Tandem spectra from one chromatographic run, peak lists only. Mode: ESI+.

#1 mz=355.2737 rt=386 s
353.2700 97
353.0826 89
331.2984 89
315.3080 89
313.1963 66
283.1757 84
274.0990 76
253.1100 100
179.0041 79
117.0931 63

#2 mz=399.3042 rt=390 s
399.3083 100
377.9861 12
376.9974 14
367.0034 17
346.9923 12
337.1070 14
303.0583 11
153.8388 14
133.9722 28
115.9593 12

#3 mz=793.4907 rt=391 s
793.4954 100
789.5518 9
780.3906 7
747.4797 19
397.2229 6
383.2115 6
359.8855 6
337.1057 9
217.0811 6
87.0443 7

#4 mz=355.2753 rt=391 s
335.1906 51
331.3001 98
324.3116 45
279.1285 45
267.2542 75
241.9558 47
193.0748 49
130.0472 39
114.0326 41
105.0347 100

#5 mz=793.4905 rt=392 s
793.4976 100
791.6257 6
789.5244 11
748.4996 7
435.0477 6
322.7722 6
321.0866 6
275.9534 6
149.0597 11
140.0679 6

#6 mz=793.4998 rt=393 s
793.4914 100
760.6232 13
748.4904 15
747.5079 27
729.9464 9
689.3946 9
385.9883 10
365.1224 9
363.0408 9
301.0677 9

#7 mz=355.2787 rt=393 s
355.2802 100
353.2663 14
353.1928 8
332.3072 16
311.0609 7
295.0512 7
243.1402 9
186.0176 7
180.1472 7
80.9463 6

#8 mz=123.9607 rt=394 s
123.9633 100
115.9633 10
113.9634 8
107.0585 9
96.0714 11
90.9469 8
84.9596 8
84.0488 15
83.0589 11

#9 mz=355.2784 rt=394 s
355.2818 100
353.2784 16
339.2378 5
331.2962 5
282.2487 5
282.0689 6
230.9355 5
168.0875 6
165.0669 7
117.0348 8

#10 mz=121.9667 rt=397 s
121.9646 100
98.9497 5
90.9478 4

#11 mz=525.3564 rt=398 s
525.3499 100
475.0139 11
356.0269 9
342.9585 11
337.1001 15
331.2066 8
269.0502 8
233.0500 10
222.8952 8
215.1504 16

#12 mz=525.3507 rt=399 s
525.3547 100
509.4088 11
389.1011 7
366.1245 10
337.0989 12
314.0996 8
215.0994 7
173.1372 9
117.0908 7
101.0696 7

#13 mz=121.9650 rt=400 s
121.9662 100
113.9614 10
98.9513 6
83.0644 5

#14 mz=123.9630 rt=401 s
123.9635 100
121.9590 10
118.0406 13
115.9403 8
107.0586 17
101.9616 8
100.9522 11
97.9911 11
83.0622 34
79.0525 12

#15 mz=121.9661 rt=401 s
121.9657 100
113.9640 4

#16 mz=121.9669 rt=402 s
121.9654 100
119.0225 7

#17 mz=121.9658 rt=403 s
121.9653 100
117.9590 3
110.9414 3
90.9490 4
80.9423 3

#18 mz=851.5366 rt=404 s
851.5334 100
807.5308 8
805.5342 17
752.8752 9
520.3662 8
338.1061 7
337.1092 7
337.0790 8
242.9507 7
236.9329 7

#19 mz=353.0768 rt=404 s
353.0750 51
351.2273 100
310.2046 56
222.9791 46
212.9101 43
192.9124 46
168.0396 44
115.0742 48
98.0561 57
77.0042 41

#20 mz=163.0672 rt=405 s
149.0998 49
148.0695 53
146.0729 35
143.9960 43
136.0858 31
135.0911 100
135.0047 37
131.0332 35
105.0346 69

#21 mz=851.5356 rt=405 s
851.5270 100
849.4820 8
807.9910 14
805.5276 13
701.5303 8
445.9077 9
365.1286 7
337.1091 7
329.7246 8
322.2849 8

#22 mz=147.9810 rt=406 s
147.9781 2
133.9591 16
123.9645 100
105.0339 12

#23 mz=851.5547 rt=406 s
847.5975 100
801.7983 59
419.2615 65
375.1465 57
355.2849 59
338.1135 76
337.1033 96
330.9721 94
117.0937 61
109.1050 67

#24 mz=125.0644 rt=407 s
115.9406 42
114.9651 56
112.9641 87
107.0584 89
107.0394 53
102.9727 60
102.9394 42
97.0750 64
84.9531 47
84.0574 100

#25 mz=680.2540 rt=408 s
367.1463 4
366.1388 23
366.0854 2
365.1356 100
338.1073 11
337.1011 51
337.0470 3
160.8481 2

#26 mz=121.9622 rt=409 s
121.9649 100
119.0272 7
118.9853 8
113.9673 8
90.9489 3

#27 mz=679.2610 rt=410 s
677.4238 5
367.1385 3
366.1411 23
365.2020 2
365.1346 100
365.0679 5
339.1081 3
338.1036 12
337.1049 69
296.8395 3

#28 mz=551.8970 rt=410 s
550.3483 65
338.1036 87
337.1184 65
337.0885 74
332.1631 93
294.2837 72
238.9427 67
186.1252 100
179.0064 74
117.0883 93

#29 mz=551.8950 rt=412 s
543.8795 60
518.2743 55
490.9887 64
337.1047 85
244.1656 87
239.1526 55
233.1801 77
233.1036 64
117.0920 100
95.0906 58

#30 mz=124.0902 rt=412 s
124.0875 100
116.9706 3
113.9548 1
107.1012 1
99.9458 1
83.0617 1

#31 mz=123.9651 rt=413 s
123.9646 100
113.9635 13
107.0616 21
84.9592 12
82.9376 7

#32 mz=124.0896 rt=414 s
124.0868 100
116.9720 1
107.0626 1
97.0710 1
83.0585 2

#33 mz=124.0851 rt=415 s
124.0867 100
121.9717 1
115.9615 2
107.0619 3
102.9688 1
95.0446 1
89.1096 1
84.0393 1
83.0612 2
81.0311 1

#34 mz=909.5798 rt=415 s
909.5833 100
906.6428 13
905.6346 13
864.5820 8
863.5733 7
863.5363 7
462.8494 9
458.3376 6
381.9186 7
141.1609 6

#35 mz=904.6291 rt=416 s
904.6230 100
900.9604 29
863.5782 60
856.8733 27
795.9734 30
611.8839 29
313.9903 30
194.8618 37
87.0455 65
85.1040 36

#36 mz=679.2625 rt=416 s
677.4081 3
366.1393 22
365.1364 100
338.1071 11
337.1045 46

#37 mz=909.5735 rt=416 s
909.5765 100
905.6332 6
905.5919 5
863.5774 9
848.0101 6
735.2669 7
365.1391 5
337.1029 6
233.0387 5
87.0441 9

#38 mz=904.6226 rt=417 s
904.6253 100
864.5737 16
863.5696 27
645.4543 17
337.1003 19
333.0205 28
265.0786 18
255.1627 20
230.1381 18
87.0438 29

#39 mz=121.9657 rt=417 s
121.9662 100
93.0718 5

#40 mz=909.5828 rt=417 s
909.5809 100
906.6052 7
905.6558 7
905.4381 6
864.5736 11
497.0191 7
494.8788 6
416.1827 6
337.1069 8
87.0443 6

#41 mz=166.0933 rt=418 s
150.0888 4
126.0802 5
125.9892 7
125.0844 10
124.0860 100
123.0784 6
120.9796 4
107.0566 6
84.9593 8
84.0394 4

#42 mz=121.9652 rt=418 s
121.9661 100
119.0114 3
113.9619 2
107.0230 4
104.0723 3
99.9480 3
98.0182 10
97.9564 5

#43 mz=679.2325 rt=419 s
509.3893 2
366.1403 23
365.1360 100
365.0768 3
338.1096 11
337.1046 56

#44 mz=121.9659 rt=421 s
121.9653 100
117.9615 5
116.9945 4
105.0704 5
99.9498 5

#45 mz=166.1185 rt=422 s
151.0171 9
148.0909 16
125.9860 8
125.0828 14
124.0864 100
121.0893 12
120.0770 6
84.9592 14

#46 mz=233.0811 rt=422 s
233.0776 100
220.8843 9
198.0150 8
197.0876 9
193.1225 7
191.0945 20
168.9940 7
153.0217 8
147.0890 7
105.0375 9

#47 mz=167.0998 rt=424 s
167.0965 9
150.1022 7
150.0626 9
143.9987 13
125.0890 15
124.0859 100
123.0757 6
103.9765 6
84.9604 28
84.0752 7

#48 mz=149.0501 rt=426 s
134.9523 7
132.0925 10
130.0867 8
124.9649 28
123.9652 17
105.0670 6
105.0334 100
95.0487 5
93.0267 8

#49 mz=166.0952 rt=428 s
166.0977 100
150.0642 7
148.0865 4
131.0496 4
126.0735 5
125.0783 10
124.0878 85
107.0633 5
84.9593 17
84.0465 5

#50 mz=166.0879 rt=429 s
155.9774 5
149.0922 10
143.9964 8
142.9693 5
137.0712 5
131.0191 5
125.0854 10
124.0865 100
91.0231 5
84.0449 10

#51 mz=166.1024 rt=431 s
166.0984 71
150.0704 9
149.1348 5
148.0897 9
138.1035 6
125.9819 4
124.0859 100
122.0705 5
120.0563 5
107.0605 5

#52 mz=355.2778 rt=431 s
353.2666 31
353.0722 36
331.3025 100
229.0664 31
191.0107 35
173.0903 30
163.0370 31
137.0785 36
131.0898 32
101.0606 34

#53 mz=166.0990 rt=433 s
166.0960 83
149.0714 6
148.1058 6
148.0852 13
143.9959 11
125.9844 6
125.0872 14
124.0861 100
85.0417 7
83.0604 7

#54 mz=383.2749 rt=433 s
383.2772 100
381.1302 30
315.1610 8
211.9986 8
209.0818 12
201.1280 8
163.0543 8
149.0666 10
134.9981 10
80.9495 10

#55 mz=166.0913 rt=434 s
148.0725 8
142.9777 5
125.0811 12
125.0552 5
124.0869 100
124.0657 5
121.9756 6
121.0694 6
107.0596 8
98.0631 4

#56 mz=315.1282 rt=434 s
150.0648 15
149.0596 100
106.0359 2
105.0335 17

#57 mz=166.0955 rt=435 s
166.0981 99
162.0074 4
154.0274 6
151.0151 5
148.0871 4
143.9967 5
132.9951 7
125.0820 19
124.0871 100
83.0634 7

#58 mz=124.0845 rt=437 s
124.0866 100
115.9638 1
107.0578 1
102.9726 1
90.9478 1
84.0547 1
83.0613 2
83.0456 1

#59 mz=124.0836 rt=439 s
124.0868 100
121.9676 1
116.9733 1
114.9483 1
113.9618 1
83.0612 3

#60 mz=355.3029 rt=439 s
331.2994 48
313.2901 40
221.1152 53
163.1137 50
142.1289 52
131.0912 57
117.0716 100
95.0165 43
77.0072 53
75.0242 43

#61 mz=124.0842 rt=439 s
124.0867 100
113.9648 1
107.0586 1
102.9127 1
83.0619 1

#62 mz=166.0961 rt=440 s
166.0970 100
150.0688 3
149.0701 3
144.0009 5
140.0293 4
138.0678 3
137.1003 4
125.0784 7
124.0856 92
120.0841 4

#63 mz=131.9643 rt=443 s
131.9621 13
123.9617 7
121.9662 100
97.0115 19
86.0962 16
79.9995 8

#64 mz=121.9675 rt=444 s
121.9661 100
95.0625 3

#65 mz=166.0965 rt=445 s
166.0971 91
138.1056 4
137.1065 3
125.0782 9
124.0868 100
120.0803 4
108.0809 3
107.0580 12
85.0420 4
84.9602 6

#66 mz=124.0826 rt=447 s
116.9718 42
107.0670 97
105.9543 100
83.0610 84

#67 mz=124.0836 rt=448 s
124.0867 100
121.9640 1
116.9667 1
84.0483 1
83.0599 1
79.0544 1

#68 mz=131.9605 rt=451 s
123.9580 9
121.9659 100
120.0269 6
113.0725 7
95.0017 9
90.9021 5

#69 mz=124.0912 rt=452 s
108.0382 25
107.0625 100
105.9537 25
90.9490 24
83.0599 26

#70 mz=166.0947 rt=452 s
166.0982 88
150.0679 5
149.0830 17
142.9629 4
133.0720 4
126.0824 5
125.0737 8
124.0866 100
121.0806 5
83.0612 9

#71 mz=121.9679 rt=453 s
121.9655 100
117.0693 1
113.9629 2
110.9467 2
105.0662 1
99.9487 1
82.9390 1

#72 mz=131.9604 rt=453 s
121.9661 100
118.0727 5
115.0765 5
90.9488 7
90.9045 9
86.0933 15
78.9974 9

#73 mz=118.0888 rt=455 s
118.0859 100
94.9418 10

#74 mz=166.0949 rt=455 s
166.0970 100
156.0335 4
149.0896 5
148.0840 10
125.0704 6
124.0872 71
123.0832 6
107.0617 4
84.0362 3
83.0630 6

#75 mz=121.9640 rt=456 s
122.0974 12
122.0690 2
121.9657 100

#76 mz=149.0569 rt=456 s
149.0592 100
146.9770 2
134.0970 3
134.0652 2
124.9684 8
123.9652 12
121.0763 3
110.0873 4
105.0334 21
95.0482 2

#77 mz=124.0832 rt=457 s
124.0868 100
107.0558 1
103.0552 1
84.0441 1
83.0635 1

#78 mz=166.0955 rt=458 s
166.0974 75
149.0738 7
148.0860 8
142.9746 6
137.0685 6
125.0805 18
124.0879 100
107.0622 7
84.0472 6
82.0659 6

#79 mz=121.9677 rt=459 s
121.9665 100
120.0108 2
112.9713 2
110.0158 2
108.9596 1
105.0693 2

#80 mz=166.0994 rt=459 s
166.0980 100
149.0834 4
148.0851 10
147.0433 3
137.0995 3
125.0867 14
125.0625 3
124.0865 61
121.0783 2
83.0611 10

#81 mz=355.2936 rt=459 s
353.2574 89
332.3303 75
331.2973 100
313.2890 64
274.8874 61
208.0099 57
152.0052 59
149.0914 61
117.0710 57
93.0379 55

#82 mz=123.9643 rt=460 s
123.9628 100
121.9672 4
115.9644 2
108.0632 3
83.0599 23

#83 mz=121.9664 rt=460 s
121.9660 100
113.9671 3
109.9490 3
107.0581 2
99.9487 3

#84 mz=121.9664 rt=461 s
121.9660 100
103.9557 2
98.9516 1
82.9377 2

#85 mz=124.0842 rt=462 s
124.0865 100
107.0624 1
106.0257 1
83.0607 2

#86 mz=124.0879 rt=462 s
124.0869 100
107.0592 1
83.0601 3

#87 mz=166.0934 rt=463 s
149.0813 6
148.0907 10
142.9587 7
125.0885 18
124.0863 100
107.8928 5
107.0630 10
85.0368 6
84.0460 5
83.0608 14

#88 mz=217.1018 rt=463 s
217.1050 100
175.0902 12
159.0893 5
135.9260 6
135.0916 6
125.0763 6
90.9749 5
80.9469 10

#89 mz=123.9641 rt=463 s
123.9643 100
121.9629 6
116.9708 9
115.9679 11
107.0578 7
92.9522 6
84.0463 9

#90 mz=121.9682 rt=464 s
121.9657 100
118.0060 2
117.0043 1
107.0602 2
90.9481 2

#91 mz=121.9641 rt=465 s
121.9661 100
108.0677 2
103.9523 1

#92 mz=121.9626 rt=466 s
121.9651 100
115.9764 1
113.9608 1
106.0490 1
105.0344 1
98.9486 1

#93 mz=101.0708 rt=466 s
101.0696 100
97.0117 11

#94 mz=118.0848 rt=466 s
118.0860 100
112.9497 4

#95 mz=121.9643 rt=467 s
122.0956 11
122.0694 7
121.9651 100
121.8623 2
121.0498 2

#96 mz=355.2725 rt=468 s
353.2746 37
351.3353 23
349.3125 34
335.8758 25
334.9494 23
331.3013 100
313.2949 23
124.1282 40
77.0056 32
75.0263 41

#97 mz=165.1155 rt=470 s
148.0852 7
137.0730 4
125.0884 9
125.0675 4
124.1167 4
124.0872 100
118.9622 4
110.0699 4
107.0603 6
83.0594 13

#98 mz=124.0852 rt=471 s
124.0866 100
84.0560 1

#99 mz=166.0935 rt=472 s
166.0960 100
150.0671 4
149.0741 4
148.0870 21
125.0793 7
124.0867 81
107.0586 5
107.0428 5
83.0600 4
81.0444 4

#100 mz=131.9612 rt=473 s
131.9581 15
123.9646 11
122.9665 6
121.9661 100
121.9435 6
107.0104 8
106.0156 4
98.0177 6
86.0957 8

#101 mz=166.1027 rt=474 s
149.0772 18
148.0866 5
126.1071 4
125.1059 5
125.0848 27
125.0598 11
124.8840 8
124.0877 100
123.0929 4
107.0596 6

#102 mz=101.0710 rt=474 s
101.0714 100
84.0446 5

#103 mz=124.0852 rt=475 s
124.0866 100
121.9667 1
107.0591 1
83.0618 3

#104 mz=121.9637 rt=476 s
121.9660 100
115.9613 2
114.9855 2
82.0646 3
80.9380 2

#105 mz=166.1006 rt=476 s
166.1000 67
149.0688 4
148.0838 5
126.0716 3
125.0863 15
124.0873 100
122.0844 3
107.0643 4
84.9575 2
83.0604 9

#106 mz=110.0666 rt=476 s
106.0148 16
98.0162 11
97.0083 100
96.0079 9
88.0038 23
87.0043 11

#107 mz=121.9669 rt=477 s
121.9656 100
103.9556 1

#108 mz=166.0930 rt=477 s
166.0960 100
149.0771 8
148.0849 4
142.9656 3
137.0883 3
125.0743 9
124.0863 70
120.0854 6
84.0448 8
83.0619 5

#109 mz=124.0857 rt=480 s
124.0868 100
121.9661 1
119.1588 1
84.0453 1
83.0599 2

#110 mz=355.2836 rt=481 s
355.2836 100
353.2647 11
353.1609 9
331.3005 19
296.3000 9
295.3033 15
237.1139 10
149.1000 20
132.0935 17
89.0431 13

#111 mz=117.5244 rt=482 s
112.9544 100
108.8884 84
76.9309 60
75.0497 47

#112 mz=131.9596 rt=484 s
131.9608 5
121.9651 100
118.0205 5
111.0200 12
108.0133 4
107.9664 3
106.0124 5
88.0048 5
87.0982 4
86.0975 20

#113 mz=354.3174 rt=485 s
354.3225 85
332.3083 58
331.2968 100
216.9205 67
203.0917 36
175.1554 36
171.0935 41
117.0740 74
95.0138 42
75.0261 39

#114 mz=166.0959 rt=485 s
166.0973 100
151.0072 3
148.0836 4
142.9656 3
125.0787 6
124.0861 65
123.0562 2
113.0681 2
87.0198 2
83.0529 2

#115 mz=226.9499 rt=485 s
210.1091 6
200.8886 6
199.1045 8
184.9927 8
184.9639 8
181.9824 6
161.9694 14
157.0849 13
107.9582 9
90.9772 100

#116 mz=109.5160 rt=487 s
106.0146 72
97.0106 100
87.0627 24
81.0463 43
80.9393 66

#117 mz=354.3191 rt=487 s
332.3092 79
331.2987 100
291.1581 34
254.1434 42
195.0941 30
135.0615 31
117.0717 56
97.0591 31
90.9764 28
83.0728 29

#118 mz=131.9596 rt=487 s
131.9614 16
124.0102 4
121.9654 100
107.0103 4
106.0150 9
86.0954 28

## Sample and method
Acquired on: impact
Run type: blank
Method: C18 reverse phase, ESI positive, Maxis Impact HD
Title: Malawi Legume Study
